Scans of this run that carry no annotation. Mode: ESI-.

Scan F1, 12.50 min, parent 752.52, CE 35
302.52   43
303.63   36
306.60   38
330.79   31
331.51   24
332.94   100
436.86   5
438.01   31
752.19   7

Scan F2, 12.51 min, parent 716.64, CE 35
139.38   1
252.47   12
254.43   17
255.48   3
280.66   100
282.42   5
338.79   2
386.79   23
387.80   11
460.47   2
700.32   3

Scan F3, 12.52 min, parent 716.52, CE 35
235.86   1
252.81   40
254.59   86
280.68   100
282.60   10
301.54   3
433.40   3
451.58   49
459.84   7
477.60   4
479.74   10
716.24   87

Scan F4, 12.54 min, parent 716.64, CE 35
253.10   13
254.61   72
280.50   100
316.38   2
386.69   5

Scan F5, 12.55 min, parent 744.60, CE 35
280.55   100
281.50   26
282.69   38
308.74   7
416.43   2
448.01   4
477.72   10
479.82   27
744.30   21

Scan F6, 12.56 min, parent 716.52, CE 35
252.62   8
253.87   4
254.54   67
280.60   100
282.36   2
387.82   7
451.72   8
477.61   3
512.19   1
656.61   1
716.21   42

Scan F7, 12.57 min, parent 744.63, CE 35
196.41   2
280.64   100
281.79   19
282.66   25
343.47   2
460.63   5

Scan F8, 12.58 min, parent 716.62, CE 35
252.47   13
254.45   60
255.74   3
280.61   100
281.42   2
386.88   6
451.82   31
477.80   9

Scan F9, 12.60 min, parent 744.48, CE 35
280.59   100
281.63   8
282.63   49
461.82   3
477.77   5
479.74   24
716.13   3
744.16   50

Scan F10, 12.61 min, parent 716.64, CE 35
252.74   8
254.54   54
280.55   100
386.55   54
387.70   28
414.86   6

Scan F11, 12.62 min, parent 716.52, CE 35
252.61   9
254.54   72
255.15   2
280.72   100
374.19   1
444.81   1
451.71   45
477.66   7
479.84   6
716.25   37

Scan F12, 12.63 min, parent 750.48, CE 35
302.67   100
303.33   3
304.41   14
328.83   2
330.66   65
402.55   5
417.87   4
435.62   37
445.64   18
463.76   42
465.72   5
750.31   17

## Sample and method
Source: Mus musculus
Mass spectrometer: ABI Sciex 5500 QTrap
Genotype: Gpx4 knockout
Material: embryonic eye lens
Time: embryonic day 18.5
Method: EMS with IDA, negative mode, C18
This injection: chromatography: Reversed phase; Thermo Accucore C18 (100 x 4.6mm, 2um); sample source: Eye lens tissue
Title: Deficiency in glutathione peroxidase 4 (GPX4) results in abnormal lens development and newborn cataract
